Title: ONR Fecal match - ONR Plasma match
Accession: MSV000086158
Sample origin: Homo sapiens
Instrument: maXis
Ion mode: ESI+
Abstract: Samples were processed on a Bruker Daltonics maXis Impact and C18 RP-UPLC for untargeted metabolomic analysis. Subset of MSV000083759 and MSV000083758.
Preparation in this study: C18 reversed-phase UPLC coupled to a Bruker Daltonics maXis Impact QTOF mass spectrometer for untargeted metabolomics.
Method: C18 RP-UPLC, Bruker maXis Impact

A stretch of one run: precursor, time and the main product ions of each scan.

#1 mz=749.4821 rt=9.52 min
mass/charge | 177.085 | 181.082 | 207.100 | 211.094 | 267.122 | 387.249 | 388.253 | 493.246 | 505.361 | 506.356 | 562.390 | 664.440 | 715.447 | 746.483 | 746.533 | 747.471 | 747.549 | 749.478
rel. int. | 3 | 3 | 3 | 3 | 7 | 16 | 6 | 4 | 5 | 3 | 3 | 4 | 4 | 8 | 5 | 18 | 15 | 100

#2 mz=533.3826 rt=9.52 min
mass/charge | 107.084 | 165.088 | 184.892 | 249.111 | 279.163 | 282.279 | 387.249 | 531.365 | 533.380
rel. int. | 4 | 4 | 5 | 5 | 4 | 5 | 6 | 75 | 100

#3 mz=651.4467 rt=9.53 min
mass/charge | 155.106 | 184.893 | 209.075 | 211.093 | 311.301 | 387.246 | 393.191 | 394.197 | 395.199 | 397.216 | 414.341 | 455.375 | 463.331 | 477.362 | 648.443 | 649.433 | 651.446
rel. int. | 5 | 4 | 5 | 6 | 4 | 9 | 6 | 3 | 7 | 4 | 3 | 4 | 7 | 6 | 11 | 55 | 100

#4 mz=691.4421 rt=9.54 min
mass/charge | 123.081 | 197.080 | 209.079 | 211.093 | 227.131 | 249.111 | 313.275 | 387.247 | 435.200 | 437.216 | 483.367 | 503.338 | 504.350 | 505.355 | 506.353 | 688.463 | 689.461 | 691.442
rel. int. | 3 | 2 | 13 | 6 | 5 | 2 | 2 | 3 | 5 | 7 | 4 | 6 | 3 | 15 | 4 | 6 | 30 | 100

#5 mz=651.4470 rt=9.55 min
mass/charge | 107.087 | 111.080 | 125.096 | 139.073 | 209.077 | 227.129 | 311.294 | 395.208 | 455.375 | 465.360 | 477.352 | 493.347 | 505.356 | 533.384 | 535.359 | 648.435 | 649.433 | 651.443
rel. int. | 6 | 4 | 5 | 5 | 5 | 6 | 7 | 10 | 6 | 5 | 7 | 7 | 6 | 6 | 4 | 13 | 83 | 100

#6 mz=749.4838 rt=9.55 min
mass/charge | 211.094 | 267.119 | 271.114 | 321.125 | 431.282 | 449.290 | 491.231 | 495.216 | 505.351 | 559.363 | 561.364 | 715.433 | 716.444 | 746.479 | 746.519 | 746.990 | 747.471 | 749.485
rel. int. | 5 | 6 | 5 | 3 | 4 | 4 | 5 | 4 | 9 | 4 | 6 | 23 | 10 | 14 | 17 | 6 | 61 | 100

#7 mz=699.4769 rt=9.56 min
mass/charge | 181.083 | 211.098 | 237.111 | 249.133 | 311.294 | 313.283 | 331.194 | 399.220 | 401.231 | 402.232 | 403.244 | 607.439 | 696.354 | 696.464 | 696.652 | 697.407 | 697.468 | 699.477
rel. int. | 3 | 3 | 3 | 3 | 6 | 3 | 3 | 4 | 23 | 3 | 5 | 3 | 3 | 24 | 4 | 5 | 15 | 100

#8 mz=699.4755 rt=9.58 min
mass/charge | 123.042 | 125.097 | 147.119 | 177.092 | 227.127 | 267.116 | 321.203 | 329.249 | 393.288 | 401.233 | 402.230 | 439.239 | 509.382 | 609.448 | 696.464 | 697.366 | 697.468 | 699.479
rel. int. | 3 | 4 | 4 | 3 | 5 | 3 | 3 | 3 | 3 | 26 | 5 | 3 | 4 | 4 | 16 | 7 | 18 | 100

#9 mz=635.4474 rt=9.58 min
mass/charge | 95.084 | 163.115 | 195.100 | 281.247 | 283.264 | 311.292 | 312.295 | 325.159 | 329.239 | 349.157 | 377.196 | 491.361 | 617.422 | 632.422 | 633.151 | 633.436 | 635.448
rel. int. | 3 | 2 | 2 | 3 | 6 | 6 | 2 | 2 | 2 | 3 | 2 | 2 | 2 | 9 | 100 | 40 | 50

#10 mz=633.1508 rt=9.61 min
mass/charge | 107.085 | 193.086 | 223.062 | 285.012 | 287.010 | 333.200 | 349.169 | 355.072 | 356.071 | 357.074 | 358.072 | 361.030 | 449.328 | 573.373 | 630.402 | 630.447 | 631.428 | 633.152
rel. int. | 2 | 2 | 3 | 3 | 3 | 2 | 2 | 3 | 4 | 4 | 2 | 2 | 3 | 3 | 3 | 4 | 16 | 100

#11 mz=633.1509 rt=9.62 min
mass/charge | 95.086 | 123.041 | 137.058 | 224.064 | 311.296 | 317.175 | 317.208 | 347.191 | 355.078 | 357.069 | 519.362 | 573.382 | 630.397 | 630.446 | 631.422 | 633.150
rel. int. | 3 | 3 | 3 | 3 | 3 | 3 | 3 | 3 | 3 | 4 | 4 | 8 | 5 | 5 | 20 | 100

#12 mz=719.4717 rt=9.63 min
mass/charge | 109.100 | 171.102 | 191.106 | 209.077 | 211.095 | 223.094 | 284.813 | 417.224 | 437.211 | 449.321 | 505.344 | 531.369 | 532.378 | 551.394 | 552.398 | 716.475 | 717.484 | 719.472
rel. int. | 4 | 5 | 5 | 5 | 5 | 5 | 4 | 4 | 7 | 5 | 4 | 17 | 6 | 13 | 7 | 12 | 33 | 100

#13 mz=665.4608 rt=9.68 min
mass/charge | 109.101 | 125.096 | 211.094 | 227.125 | 311.297 | 312.297 | 409.224 | 410.226 | 455.380 | 456.379 | 477.357 | 478.359 | 505.353 | 506.355 | 662.446 | 662.490 | 663.477 | 665.460
rel. int. | 3 | 2 | 6 | 2 | 23 | 5 | 14 | 4 | 5 | 3 | 8 | 3 | 8 | 3 | 10 | 7 | 24 | 100

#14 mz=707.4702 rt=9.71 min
mass/charge | 111.081 | 195.101 | 209.081 | 211.094 | 225.112 | 237.108 | 305.138 | 451.238 | 704.427 | 704.506 | 704.635 | 705.366 | 705.460 | 707.469
rel. int. | 6 | 5 | 5 | 9 | 5 | 5 | 6 | 6 | 5 | 11 | 8 | 4 | 32 | 100

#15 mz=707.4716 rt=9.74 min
mass/charge | 108.087 | 115.074 | 209.079 | 212.093 | 255.127 | 423.231 | 451.236 | 505.350 | 519.375 | 704.452 | 704.500 | 705.462 | 705.566 | 707.470
rel. int. | 6 | 6 | 6 | 5 | 5 | 5 | 10 | 5 | 7 | 9 | 17 | 35 | 6 | 100

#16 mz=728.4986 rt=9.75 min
mass/charge | 80.947 | 211.098 | 227.127 | 237.113 | 414.304 | 639.478 | 640.463 | 686.432 | 724.969 | 725.495 | 725.970 | 726.469 | 728.498
rel. int. | 3 | 3 | 5 | 3 | 4 | 3 | 3 | 3 | 3 | 7 | 3 | 3 | 100

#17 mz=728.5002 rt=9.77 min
mass/charge | 211.105 | 227.129 | 369.236 | 401.229 | 427.247 | 533.370 | 685.440 | 725.477 | 725.834 | 726.542 | 728.498
rel. int. | 2 | 3 | 3 | 3 | 2 | 3 | 4 | 7 | 3 | 4 | 100

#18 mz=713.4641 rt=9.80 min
mass/charge | 184.888 | 209.078 | 211.095 | 323.163 | 329.169 | 383.173 | 621.444 | 623.464 | 624.470 | 625.475 | 710.478 | 711.385 | 711.470 | 713.463
rel. int. | 4 | 4 | 55 | 4 | 6 | 4 | 5 | 100 | 33 | 11 | 8 | 7 | 6 | 14

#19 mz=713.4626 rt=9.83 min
mass/charge | 123.080 | 209.110 | 211.094 | 212.095 | 227.125 | 233.117 | 411.363 | 623.466 | 624.470 | 710.409 | 710.468 | 711.485 | 713.468
rel. int. | 7 | 5 | 54 | 5 | 5 | 5 | 6 | 100 | 49 | 5 | 8 | 12 | 19

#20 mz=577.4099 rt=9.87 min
mass/charge | 123.118 | 153.089 | 163.107 | 185.890 | 249.147 | 574.392 | 575.414 | 575.509 | 577.407
rel. int. | 6 | 6 | 6 | 5 | 7 | 10 | 31 | 16 | 100

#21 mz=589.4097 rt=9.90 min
mass/charge | 123.042 | 162.995 | 179.068 | 184.890 | 193.082 | 211.099 | 223.096 | 249.112 | 331.146 | 333.170 | 347.259 | 531.378 | 587.395 | 587.431 | 587.549 | 589.408
rel. int. | 3 | 3 | 3 | 8 | 3 | 3 | 3 | 3 | 3 | 17 | 2 | 3 | 11 | 11 | 96 | 100

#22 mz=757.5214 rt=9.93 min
mass/charge | 171.102 | 184.894 | 245.138 | 267.120 | 284.811 | 415.281 | 453.250 | 471.260 | 511.406 | 754.525 | 755.440 | 755.501 | 757.519
rel. int. | 5 | 3 | 2 | 2 | 2 | 3 | 2 | 2 | 3 | 2 | 2 | 4 | 100

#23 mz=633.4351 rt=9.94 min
mass/charge | 161.134 | 184.892 | 283.265 | 311.293 | 329.242 | 349.164 | 477.355 | 478.359 | 630.436 | 630.482 | 631.289 | 631.434 | 633.433
rel. int. | 6 | 4 | 6 | 4 | 4 | 10 | 12 | 4 | 7 | 5 | 4 | 26 | 100

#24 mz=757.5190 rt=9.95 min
mass/charge | 227.127 | 453.241 | 511.409 | 533.385 | 755.422 | 755.486 | 755.552 | 757.518
rel. int. | 3 | 2 | 2 | 1 | 2 | 3 | 3 | 100

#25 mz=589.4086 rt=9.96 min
mass/charge | 90.978 | 151.111 | 242.849 | 249.110 | 252.874 | 305.138 | 317.169 | 331.149 | 333.169 | 533.386 | 534.385 | 558.010 | 587.386 | 587.419 | 587.550 | 589.407
rel. int. | 3 | 3 | 3 | 5 | 3 | 3 | 4 | 3 | 12 | 8 | 3 | 3 | 10 | 10 | 90 | 100

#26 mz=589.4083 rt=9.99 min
mass/charge | 165.087 | 184.885 | 242.844 | 263.163 | 310.313 | 333.165 | 533.380 | 587.402 | 587.455 | 587.548 | 589.408
rel. int. | 4 | 3 | 4 | 5 | 3 | 12 | 11 | 9 | 6 | 80 | 100

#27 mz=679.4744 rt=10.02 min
mass/charge | 121.102 | 123.041 | 125.099 | 151.076 | 227.130 | 284.811 | 335.217 | 395.214 | 676.467 | 677.364 | 677.460 | 679.474
rel. int. | 8 | 5 | 5 | 5 | 8 | 5 | 7 | 5 | 11 | 6 | 100 | 46

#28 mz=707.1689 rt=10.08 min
mass/charge | 184.889 | 209.075 | 227.124 | 281.051 | 284.814 | 285.015 | 355.073 | 356.070 | 357.069 | 358.076 | 360.027 | 430.099 | 431.080 | 703.380 | 703.481 | 704.476 | 705.491 | 707.170
rel. int. | 4 | 2 | 2 | 2 | 2 | 2 | 6 | 2 | 4 | 2 | 2 | 2 | 2 | 2 | 3 | 5 | 11 | 100

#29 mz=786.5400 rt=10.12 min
mass/charge | 109.102 | 181.083 | 211.094 | 227.129 | 411.360 | 477.349 | 617.456 | 621.443 | 783.550 | 784.543 | 784.578 | 786.539
rel. int. | 2 | 2 | 3 | 3 | 2 | 4 | 3 | 2 | 4 | 3 | 5 | 100

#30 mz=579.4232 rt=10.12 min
mass/charge | 137.059 | 181.084 | 184.888 | 211.095 | 255.232 | 282.284 | 443.313 | 576.386 | 576.425 | 576.510 | 577.257 | 577.301 | 577.408 | 579.423
rel. int. | 8 | 5 | 9 | 13 | 6 | 5 | 6 | 10 | 12 | 5 | 5 | 5 | 59 | 100
